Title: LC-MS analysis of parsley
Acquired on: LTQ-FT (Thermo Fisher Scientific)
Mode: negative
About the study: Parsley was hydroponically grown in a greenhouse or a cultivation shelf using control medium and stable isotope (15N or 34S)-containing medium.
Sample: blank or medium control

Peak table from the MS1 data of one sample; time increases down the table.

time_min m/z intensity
100.32 826.9560 2.3e3
100.32 581.4432 2.3e3
100.32 381.0495 2.2e3
100.32 391.1980 1.9e3
100.32 585.3642 1.6e3
100.32 499.3647 1.2e3
100.36 613.9347 2.4e3
100.36 551.4686 2.4e3
100.36 517.5969 2.3e3
100.36 681.4506 2.1e3
100.36 415.1980 2.0e3
100.40 920.8505 3.2e3
100.40 1080.7680 2.7e3
100.40 383.2808 2.3e3
100.40 593.3548 2.1e3
100.40 521.2611 2.0e3
100.40 567.3909 1.9e3
100.40 446.2430 1.8e3
100.40 449.2397 1.4e3
100.44 599.4170 3.1e3
100.44 1352.0627 2.9e3
100.44 749.4290 2.0e3
100.44 567.3028 1.9e3
100.44 581.5164 1.7e3
100.49 441.3590 3.2e3
100.49 565.4114 2.9e3
100.49 481.3540 2.8e3
100.49 455.3383 2.7e3
100.49 1112.0003 2.6e3
100.49 876.9537 2.4e3
100.49 706.4538 2.3e3
100.49 613.3960 2.2e3
100.49 451.3432 2.2e3
100.49 520.0910 2.0e3
100.49 427.3071 1.9e3
100.49 481.4268 1.4e3
100.49 429.2481 1.3e3
100.53 485.2829 3.2e3
100.53 795.4795 3.2e3
100.53 611.4167 3.0e3
100.53 515.2994 2.7e3
100.53 785.5055 2.4e3
100.53 405.2865 2.3e3
100.53 356.4636 2.3e3
100.53 702.5435 1.9e3
100.53 635.3567 1.8e3
100.57 561.6381 3.2e3
100.57 469.2296 3.1e3
100.57 1081.7676 3.0e3
100.57 785.4512 2.6e3
100.57 454.2710 2.4e3
100.57 1026.9450 2.4e3
100.57 447.2243 2.4e3
100.57 281.0705 2.3e3
100.57 727.5006 2.1e3
100.57 625.4328 2.0e3
100.61 550.5292 2.4e3
100.61 665.6094 2.4e3
100.61 415.2341 2.3e3
100.61 465.2350 2.1e3
100.61 594.9634 2.1e3
100.61 287.1139 1.8e3
100.61 526.4195 1.3e3
100.65 613.4330 3.2e3
100.65 655.4795 3.2e3
100.65 960.9692 3.0e3
100.65 356.4667 2.9e3
100.65 581.4064 2.8e3
100.65 403.1978 2.5e3
100.65 677.6103 2.4e3
100.65 471.3696 2.3e3
100.65 787.4486 2.3e3
100.65 451.2921 2.0e3
100.65 555.4272 1.9e3
100.65 711.4702 1.8e3
100.69 511.3646 2.7e3
100.69 523.4740 2.5e3
100.69 757.5221 2.0e3
100.69 611.2929 2.0e3
100.69 563.3077 1.7e3
100.73 502.2938 3.2e3
100.73 796.4729 3.0e3
100.73 380.9772 2.8e3
100.73 345.1558 2.6e3
100.73 409.3329 2.4e3
100.73 635.5625 2.4e3
100.73 595.4950 2.3e3
100.73 419.1925 2.2e3
100.73 551.3444 2.0e3
100.73 333.1559 1.7e3
100.78 1144.9295 3.0e3
100.78 639.4485 2.8e3
100.78 574.3262 2.8e3
100.78 387.2031 2.6e3
100.78 425.0157 2.6e3
100.78 499.3646 2.5e3
100.78 411.3122 2.5e3
100.78 315.1453 2.3e3
100.78 516.7293 1.9e3
100.78 477.2343 1.9e3
